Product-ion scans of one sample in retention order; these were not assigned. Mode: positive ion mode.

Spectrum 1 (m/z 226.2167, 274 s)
111.1153(29)
157.9987(24)
161.9696(29)
163.1478(23)
199.1755(37)
211.0986(29)
226.2149(100)

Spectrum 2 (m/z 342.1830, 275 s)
91.0527(8)
104.0248(10)
117.0659(9)
122.9717(9)
131.0850(8)
132.0200(14)
146.1071(10)
161.0869(8)
162.0485(7)
162.0972(8)
185.1380(8)
187.1453(25)
188.1552(11)
193.0727(6)
205.0030(6)
205.1582(9)
206.1596(8)
226.2126(25)
232.0904(6)
238.2169(8)
239.0881(5)
240.2301(43)
256.1214(11)
259.1703(7)
270.1143(8)
291.1876(6)
296.1706(11)
305.9762(11)
306.1573(26)
307.1616(7)
307.1923(9)
324.1692(100)
325.1720(9)
325.2021(9)
326.1406(7)
333.2154(6)

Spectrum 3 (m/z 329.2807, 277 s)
84.0828(14)
105.0665(2)
129.1027(34)
158.0999(12)
203.1009(5)
226.2210(12)
240.2300(8)
247.1320(6)
284.2804(5)
301.1535(10)
303.1856(9)
311.1809(9)
311.2189(10)
313.1443(5)
318.2090(10)
329.2799(100)

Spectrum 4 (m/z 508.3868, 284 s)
165.1297(16)
166.0879(15)
169.1272(19)
172.1676(11)
175.0953(23)
178.0789(12)
188.1296(11)
205.1557(15)
217.1651(14)
226.2272(20)
237.0753(17)
253.1771(11)
254.1897(15)
265.1050(11)
272.2517(14)
276.1681(21)
289.2098(14)
297.1223(25)
298.0713(15)
301.2117(15)
302.2140(14)
321.1801(17)
328.1475(12)
341.1921(15)
355.6808(17)
362.1977(11)
367.1258(13)
386.1775(13)
428.2104(15)
463.2628(14)
463.2953(18)
475.2972(11)
482.2449(18)
485.0353(16)
492.3265(24)
508.3810(100)

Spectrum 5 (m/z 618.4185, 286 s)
89.0575(52)
101.0612(22)
119.0892(33)
133.0859(30)
147.1048(21)
149.0178(24)
161.1168(20)
184.0402(43)
193.0475(49)
194.0559(23)
237.0648(24)
255.1426(27)
274.1665(20)
285.1854(23)
289.9453(21)
311.9446(43)
317.2111(23)
318.1964(23)
319.2036(22)
331.9517(21)
337.2734(24)
345.2041(21)
346.2053(24)
361.1681(21)
373.9640(27)
385.1025(20)
397.2619(23)
443.1298(21)
473.1468(21)
497.9153(32)
530.3962(31)
531.4011(19)
539.4341(20)
560.4075(100)
581.2556(22)
599.3336(23)

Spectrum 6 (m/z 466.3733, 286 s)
89.0544(2)
176.1270(1)
185.1250(1)
192.1191(1)
193.1283(1)
209.1363(2)
212.2398(1)
220.1305(1)
227.2204(1)
229.2356(1)
236.2469(1)
254.1544(1)
270.2480(1)
272.2505(1)
298.1756(2)
299.2068(1)
301.1960(2)
330.2978(16)
331.2998(5)
342.2997(1)
365.1931(1)
372.2156(1)
374.3213(1)
396.0682(1)
396.2230(1)
404.3291(1)
423.1485(2)
428.0486(1)
429.3199(1)
445.1733(1)
448.3517(1)
450.1405(1)
464.2892(1)
464.3506(3)
464.3813(1)
466.3734(100)

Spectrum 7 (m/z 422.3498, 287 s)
158.0981(7)
175.1443(6)
176.1238(4)
205.1070(8)
213.0745(12)
232.2134(11)
235.0786(6)
271.2497(6)
283.1309(7)
286.2715(23)
287.2830(13)
289.2133(8)
302.0497(5)
330.3091(13)
334.1112(7)
342.1313(8)
345.0223(10)
348.1927(3)
350.1395(7)
354.2581(8)
366.1238(5)
377.1353(6)
388.1513(7)
402.2940(6)
405.1937(12)
420.3293(7)
422.3465(100)

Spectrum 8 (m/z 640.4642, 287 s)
133.0824(5)
134.0850(6)
161.1151(5)
227.0730(8)
263.1636(6)
270.2405(10)
280.2676(6)
285.1436(5)
287.1119(5)
289.2193(5)
295.2346(5)
301.2140(7)
302.2129(7)
316.2812(7)
317.1707(7)
318.2181(5)
320.2259(19)
328.1777(6)
346.2073(7)
365.2588(5)
385.0882(6)
426.2725(11)
427.2713(8)
429.1378(9)
432.1252(5)
447.2383(7)
472.2806(7)
518.6146(5)
520.2511(5)
523.2316(5)
552.0014(6)
565.3076(5)
566.9742(5)
623.3560(5)
635.4106(5)
640.4616(100)

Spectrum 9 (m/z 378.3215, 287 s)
109.1014(10)
126.0934(21)
168.1127(10)
199.1440(13)
213.0034(4)
215.1369(11)
215.1882(15)
242.2467(13)
243.2478(10)
253.1556(10)
267.0447(5)
270.1894(9)
270.2438(6)
280.1261(13)
280.2316(3)
287.2728(11)
293.1040(9)
317.2233(10)
319.1948(12)
331.1634(6)
332.1984(10)
339.1681(11)
341.1875(10)
349.1055(5)
359.1269(11)
360.2190(3)
361.1583(11)
365.2054(6)
376.2296(7)
376.3066(31)
376.7491(14)
378.3199(100)

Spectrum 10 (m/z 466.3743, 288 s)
103.0716(1)
132.1006(1)
162.1066(1)
174.1064(1)
182.1822(1)
193.0499(1)
194.1372(1)
210.2228(1)
214.0796(1)
220.1522(2)
223.0550(1)
226.2584(1)
228.2394(1)
283.1851(1)
286.2735(8)
286.3435(1)
287.2735(2)
298.1867(1)
298.2754(1)
330.3001(1)
339.1920(1)
360.3133(1)
361.0967(1)
361.3172(1)
374.3272(11)
375.3221(1)
376.3325(1)
391.1046(1)
405.2992(1)
407.1679(1)
423.3292(1)
427.1527(1)
431.2733(1)
446.2757(1)
464.3935(2)
466.3733(100)

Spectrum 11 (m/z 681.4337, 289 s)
99.0433(6)
133.0804(6)
138.1263(5)
162.9940(4)
206.0589(17)
229.1408(5)
243.1385(5)
257.1736(5)
273.2588(5)
293.1748(4)
294.2314(6)
295.2369(6)
341.2050(4)
343.1860(26)
343.2462(5)
344.1872(9)
345.2031(100)
346.2045(28)
347.2099(21)
355.2899(4)
359.2165(20)
365.1851(4)
385.0891(11)
416.1425(4)
427.0899(5)
429.1403(4)
446.0820(5)
457.1267(7)
494.2439(6)
552.4730(5)
578.7520(7)
678.4085(20)
679.3420(6)
679.3923(6)
679.4300(15)
681.4434(11)

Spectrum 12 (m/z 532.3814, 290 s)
103.0431(9)
129.0753(11)
133.0815(9)
168.1043(7)
173.0982(7)
191.1238(7)
199.1209(9)
215.0873(7)
230.1093(7)
237.0738(8)
243.1207(25)
273.1497(9)
288.1348(8)
289.1452(8)
307.2487(7)
310.2310(8)
329.2101(12)
354.2613(16)
356.2717(17)
363.1852(26)
364.1956(100)
364.2515(9)
365.1990(12)
366.1935(8)
399.2884(7)
400.3006(15)
443.3595(7)
444.3261(43)
445.3293(7)
452.1529(7)
518.2654(7)
529.3409(9)
530.3428(7)
530.3764(8)
530.4034(8)
532.3755(98)

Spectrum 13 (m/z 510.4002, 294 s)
89.0595(15)
99.0798(9)
103.0730(9)
133.0886(18)
134.1122(8)
149.0954(13)
185.0223(7)
227.0587(7)
235.1520(9)
236.1896(11)
237.0802(16)
242.2548(8)
252.1402(10)
256.2633(9)
257.1360(10)
262.0975(11)
267.9706(7)
283.1729(12)
290.2152(11)
321.2365(8)
327.1873(8)
342.0901(14)
345.2029(13)
356.2124(11)
388.3496(10)
433.2392(8)
434.0963(8)
460.3009(9)
472.3171(8)
473.2928(8)
489.0547(8)
491.1943(7)
506.9330(8)
507.3882(7)
508.2532(22)
510.3971(100)

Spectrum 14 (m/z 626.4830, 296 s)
89.0634(6)
117.0910(5)
133.0840(13)
143.1048(6)
171.0705(6)
176.1243(5)
192.0772(5)
193.0437(11)
206.0554(10)
225.9292(6)
226.1017(5)
228.1222(6)
256.2618(7)
260.0567(7)
333.1714(7)
341.2311(6)
345.2000(5)
357.2033(9)
365.3166(6)
384.7286(5)
388.3391(14)
389.3537(6)
389.7068(8)
418.2432(6)
432.3740(11)
439.2070(5)
462.1205(5)
476.3940(27)
477.3957(6)
494.2910(5)
507.2914(7)
562.7985(6)
573.3461(5)
623.2332(5)
624.3624(6)
626.4824(100)

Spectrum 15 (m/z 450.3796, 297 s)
103.0760(2)
115.0036(3)
120.0364(2)
121.0379(1)
133.0848(2)
139.0731(3)
176.1379(2)
178.1137(2)
203.0887(2)
204.0155(4)
212.2355(29)
213.2404(8)
215.1411(2)
226.1364(2)
233.1729(3)
256.2557(2)
295.1993(1)
298.1797(2)
300.2543(2)
301.1685(2)
345.1840(2)
359.1604(2)
371.1259(2)
373.1257(1)
379.0935(2)
403.0228(1)
403.2854(2)
410.0843(1)
411.2508(2)
411.7134(3)
413.2914(2)
415.2025(2)
429.1510(1)
430.2982(2)
431.2357(3)
450.3778(100)

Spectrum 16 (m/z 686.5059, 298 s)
85.0984(11)
88.0389(8)
124.0705(12)
177.1086(31)
193.0445(8)
197.9450(9)
228.1237(10)
230.2427(10)
264.1784(12)
298.1815(10)
328.1526(8)
332.1811(8)
357.1917(15)
369.1163(8)
386.0687(9)
398.2681(12)
404.1700(8)
415.1547(9)
415.3261(10)
418.3551(15)
459.7712(9)
463.3865(8)
464.8250(9)
481.2248(15)
482.6538(8)
484.2335(8)
496.6556(10)
503.3063(11)
548.7731(9)
602.2506(9)
604.6126(8)
652.3405(9)
663.4341(8)
680.8799(9)
682.8237(9)
686.5015(100)

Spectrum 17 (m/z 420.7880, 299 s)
89.0604(9)
89.0935(8)
100.0742(9)
107.0847(12)
111.1180(10)
125.0956(8)
135.1193(12)
156.0791(11)
157.1199(10)
162.0309(9)
183.1071(12)
212.2372(9)
213.1333(8)
230.2555(9)
236.0225(8)
272.1545(9)
297.2473(10)
302.2182(8)
308.2088(14)
322.0081(10)
331.1507(9)
334.2659(7)
336.0851(8)
340.1956(10)
356.7837(15)
359.2128(8)
368.2261(9)
375.0778(9)
381.2982(12)
391.3212(9)
401.2830(9)
403.2950(8)
409.7939(14)
410.7889(8)
419.2669(9)
420.7841(100)

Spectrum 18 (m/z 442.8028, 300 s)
104.0285(34)
118.0437(34)
133.0815(27)
138.0563(30)
175.0719(39)
177.1191(28)
188.1402(47)
197.1273(29)
219.1342(37)
220.1573(45)
226.2604(42)
230.2074(32)
243.1666(48)
261.1159(49)
277.2437(31)
283.1301(27)
294.1114(46)
318.1575(28)
325.2048(25)
337.2905(32)
338.2982(29)
360.1910(40)
371.2182(28)
381.1375(34)
384.2180(25)
385.1569(30)
391.1546(32)
400.1163(32)
409.2516(24)
413.2160(36)
423.2568(52)
431.8038(71)
440.3575(29)
441.2439(34)
441.2939(24)
442.7977(100)

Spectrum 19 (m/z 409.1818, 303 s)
99.0761(6)
115.0776(7)
121.0410(11)
147.0778(2)
147.1147(5)
148.9880(7)
152.0960(2)
157.1171(8)
185.0783(6)
215.1009(6)
222.1706(4)
227.0949(4)
241.0876(8)
251.1385(8)
253.2433(2)
255.1772(6)
269.1379(6)
271.2009(8)
274.2151(6)
276.1570(4)
297.1709(8)
308.1854(3)
311.2337(4)
317.2152(10)
330.1575(6)
339.0709(3)
341.1591(5)
351.2182(7)
352.9930(6)
361.1988(7)
371.1895(5)
378.1137(6)
389.2419(12)
392.2997(3)
407.2737(5)
409.1805(100)

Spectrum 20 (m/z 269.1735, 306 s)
111.0405(10)
141.1153(13)
182.1039(15)
192.1778(4)
223.1989(9)
226.2536(10)
227.1424(6)
233.1877(9)
235.2034(10)
251.1714(7)
251.2012(26)
251.2856(4)
251.7850(4)
253.2223(12)
267.1941(10)
269.1721(100)

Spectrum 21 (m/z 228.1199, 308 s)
129.0847(15)
206.1026(29)
228.1169(100)

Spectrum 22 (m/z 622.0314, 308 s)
103.0370(5)
129.0531(8)
149.0232(4)
193.0437(4)
205.0989(5)
218.1460(4)
219.0753(4)
228.0688(4)
228.9219(5)
248.9156(4)
264.1715(4)
278.2054(6)
281.1025(7)
288.9878(5)
304.2261(4)
308.1173(5)
309.9542(6)
317.2057(6)
320.1812(4)
329.9698(6)
333.9456(6)
353.0721(5)
355.1548(5)
366.1847(6)
375.2332(7)
377.2133(4)
415.9668(5)
455.9843(5)
477.9888(5)
505.1613(4)
517.1707(4)
527.2407(4)
567.3174(4)
619.4101(7)
620.4025(12)
622.0304(100)

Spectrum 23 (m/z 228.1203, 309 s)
149.0538(10)
163.9849(13)
167.1470(11)
209.1830(6)
212.9059(3)
228.1232(100)

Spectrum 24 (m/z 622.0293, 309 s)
87.0406(7)
89.0546(6)
91.0515(6)
103.0752(13)
129.0910(8)
149.0068(7)
165.9430(9)
193.0481(6)
224.9140(8)
225.9292(6)
229.1233(11)
259.2048(9)
265.9485(8)
270.1790(8)
295.1178(10)
297.1972(7)
313.2053(6)
314.2042(7)
335.2189(6)
337.2018(8)
352.9505(8)
354.9465(8)
398.8347(6)
441.2660(6)
523.3063(6)
537.7336(7)
540.0236(12)
547.3394(8)
552.9181(7)
587.3921(8)
619.4027(7)
619.8627(7)
620.3332(6)
620.3942(11)
620.4234(8)
622.0297(100)

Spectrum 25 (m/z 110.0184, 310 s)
89.5056(17)
98.0098(3)
98.5108(100)
99.4574(5)
110.0195(44)

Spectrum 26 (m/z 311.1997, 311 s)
98.9837(41)
109.1002(7)
116.9959(11)
121.1426(8)
142.9335(8)
143.0094(100)
151.1054(5)
167.0675(7)
169.1905(10)
187.1096(5)
209.0659(4)
214.1793(9)
221.0491(6)
237.1223(5)
241.1960(8)
254.1462(10)
259.1655(7)
266.1350(5)
270.2746(4)
292.1943(3)
293.2126(10)
293.2567(8)
303.1237(9)

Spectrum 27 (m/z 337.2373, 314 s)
109.0642(19)
125.0941(16)
127.0380(18)
131.0750(18)
133.1007(21)
148.1181(18)
151.1102(18)
164.1121(22)
167.1423(23)
171.1066(16)
171.1220(17)
181.1213(17)
186.1340(19)
193.1211(39)
197.1134(17)
212.1584(21)
224.0986(19)
243.2111(72)
244.2129(18)
245.2295(27)
253.1658(18)
255.2086(72)
261.2219(19)
265.1510(19)
271.1987(23)
273.2206(67)
289.2135(100)
290.2249(34)
299.2122(16)
301.1917(19)
302.0654(18)
302.2236(23)
319.2265(61)
320.0533(21)
320.2213(34)
335.2197(67)

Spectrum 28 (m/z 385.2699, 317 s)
95.0831(11)
98.0575(14)
172.1059(13)
175.1124(10)
185.0915(100)
198.0889(11)
201.1654(10)
203.1046(16)
213.1745(11)
217.1227(11)
247.0639(13)
275.2152(19)
283.2400(9)
293.2113(6)
311.2351(9)
331.3930(16)
337.1608(8)
338.2071(8)
343.1300(8)
343.2798(5)
349.1689(14)
351.2156(10)
352.2856(10)
366.2286(15)
367.2372(11)
367.2922(9)
368.1843(6)
383.2083(16)
383.2557(9)
383.2789(11)
383.3588(6)

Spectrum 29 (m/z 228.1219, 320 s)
97.0794(10)
116.0027(15)
133.1103(4)
191.1364(14)
210.1628(14)
211.1449(11)
228.1190(100)

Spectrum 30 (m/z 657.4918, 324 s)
101.0585(7)
133.0848(10)
189.1294(9)
226.2193(9)
233.1757(13)
253.1067(8)
264.1586(7)
307.1871(8)
314.2630(16)
315.2698(9)
319.2201(12)
323.2545(20)
325.1448(7)
333.2022(7)
340.2345(9)
343.1874(10)
358.2921(27)
379.0882(8)
386.1110(9)
402.3206(79)
404.3267(7)
446.3476(47)
453.3391(9)
490.3678(38)
491.3722(24)
508.2994(9)
524.3115(7)
534.4015(22)
609.3368(9)
616.1612(12)
623.4540(8)
640.4607(100)
641.4709(19)
642.4829(9)
654.1224(10)
655.3748(8)

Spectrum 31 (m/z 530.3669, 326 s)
103.0781(9)
110.0708(11)
129.0917(7)
130.0892(11)
133.0860(15)
146.9742(7)
149.0240(9)
177.0876(12)
189.1144(11)
194.0502(7)
228.1171(25)
233.0082(6)
258.1258(7)
320.1560(9)
323.2554(18)
325.1504(8)
329.2068(11)
344.8743(13)
370.1653(6)
386.2736(6)
387.2441(8)
409.2283(8)
414.2783(8)
417.2597(6)
420.2343(9)
469.1174(7)
487.3279(9)
491.3357(6)
496.8194(6)
497.2830(6)
510.3867(6)
515.4011(6)
522.3005(7)
527.3284(15)
528.3459(17)
530.3633(100)

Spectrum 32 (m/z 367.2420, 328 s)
201.1594(24)
205.0428(7)
210.9969(7)
219.1361(11)
257.1885(27)
265.1519(17)
275.2001(8)
309.1440(11)
311.2578(12)
321.2092(44)
322.1942(30)
325.1335(11)
325.8393(10)
326.0587(3)
329.1299(3)
349.1773(13)
349.2384(11)
365.2245(18)
365.2649(7)
367.2452(100)

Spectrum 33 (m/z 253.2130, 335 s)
83.0479(15)
83.0824(16)
99.1130(3)
111.1143(10)
139.1378(17)
141.1633(13)
152.1420(18)
207.1740(15)
234.1582(18)
235.2078(37)
253.2120(100)

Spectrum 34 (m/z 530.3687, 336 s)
89.0582(2)
148.0558(2)
175.1006(1)
177.1102(2)
201.0482(1)
228.1234(2)
233.0665(1)
239.1510(1)
242.1046(1)
299.1628(1)
311.1288(1)
318.2028(1)
323.1768(1)
324.2537(3)
327.2152(1)
353.1848(1)
353.2150(1)
358.2763(1)
362.2307(1)
380.2814(1)
385.1635(1)
403.3174(1)
407.8590(1)
409.1547(1)
468.3098(1)
483.0415(1)
484.2901(1)
504.3679(1)
511.3807(1)
514.0412(1)
517.3251(1)
522.8339(1)
527.2919(1)
528.3287(1)
528.3628(1)
530.3667(100)

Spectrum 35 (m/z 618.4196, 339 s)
89.0484(4)
117.0520(3)
129.0585(3)
137.0941(2)
145.1044(6)
171.1327(3)
177.1158(6)
192.0202(5)
193.1237(3)
236.9264(3)
253.1600(3)
255.2052(2)
259.2414(2)
287.1434(3)
293.1579(3)
297.2449(3)
311.9691(2)
324.2555(3)
326.2616(2)
361.2720(4)
375.1891(3)
409.2268(2)
413.0729(3)
413.9898(3)
425.7130(5)
543.3042(3)
560.2323(3)
562.8506(4)
590.0104(5)
597.3289(3)
602.9020(3)
607.8530(2)
616.1921(4)
616.4046(3)
616.4539(6)
618.4183(100)

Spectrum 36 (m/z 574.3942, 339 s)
89.0572(7)
133.1050(7)
151.0615(5)
160.1329(8)
165.0861(5)
176.1512(7)
225.0422(5)
228.1253(6)
235.1468(6)
271.2377(8)
283.1731(6)
287.1557(6)
303.1850(6)
319.1614(6)
319.1955(7)
319.2184(6)
321.2043(8)
323.3384(6)
359.1685(5)
367.1560(9)
369.2456(5)
371.1756(6)
387.2633(6)
414.2794(6)
424.1252(5)
439.2533(9)
467.0951(5)
515.2077(6)
527.3168(7)
538.3121(6)
538.6602(8)
571.3990(6)
571.4528(7)
572.3656(7)
572.4274(15)
574.3920(100)

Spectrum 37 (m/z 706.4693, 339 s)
135.0847(6)
145.1290(6)
177.1103(14)
188.1271(6)
199.0900(8)
219.1412(8)
269.1860(7)
316.2718(6)
326.9680(6)
358.2958(6)
359.2069(9)
360.1628(8)
367.1131(7)
369.1492(6)
374.2281(7)
381.1462(8)
388.1927(8)
399.1745(11)
410.1403(6)
413.1048(8)
501.1900(7)
547.9065(6)
564.2998(12)
573.2617(7)
582.2732(6)
594.6752(6)
628.1113(6)
632.1730(7)
635.3864(6)
658.2784(7)
668.2474(6)
671.3403(7)
684.1043(7)
704.4353(6)
704.5262(13)
706.4697(100)

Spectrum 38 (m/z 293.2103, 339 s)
210.8127(14)
220.8945(13)
247.2064(12)
249.1876(10)
249.2152(50)
257.1548(8)
275.2446(28)
277.2158(100)
291.1988(12)
293.2076(92)

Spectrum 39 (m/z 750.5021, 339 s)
87.0496(12)
133.0830(9)
135.0978(9)
153.0883(12)
193.0490(9)
228.1474(11)
263.1799(9)
291.1574(9)
340.1896(9)
357.2732(9)
392.2505(9)
393.1602(11)
399.2115(8)
411.2154(9)
460.7211(10)
460.9945(8)
512.3269(11)
514.3295(11)
543.3124(15)
546.2577(9)
555.2430(10)
559.1331(9)
617.8031(9)
641.2774(9)
663.4634(9)
672.5751(10)
686.1899(9)
692.4062(9)
702.3796(8)
707.4359(8)
710.2653(10)
711.9557(9)
730.8223(9)
747.3620(8)
748.6328(9)
750.4993(100)

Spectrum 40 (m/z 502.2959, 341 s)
113.1322(32)
121.0974(49)
123.0731(54)
125.0927(46)
150.1354(44)
159.1165(47)
186.1116(100)
201.1647(35)
206.1417(47)
216.0659(58)
228.1153(45)
239.1713(35)
243.1515(44)
249.1685(67)
254.2460(52)
261.1896(43)
267.1697(33)
305.2313(38)
315.1460(43)
349.2633(52)
351.2040(33)
355.1755(40)
355.2509(34)
361.2719(58)
375.2718(43)
395.7334(50)
411.2108(32)
413.9225(36)
421.3082(48)
423.3237(33)
437.2947(97)
442.3067(46)
464.2039(48)
498.3138(43)
499.3229(95)
500.3953(40)

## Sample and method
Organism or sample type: Homo sapiens
MS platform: maXis
Preparation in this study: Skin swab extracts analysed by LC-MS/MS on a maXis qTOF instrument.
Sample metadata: material: skin swab extract
Dataset: skin swabs
Accession: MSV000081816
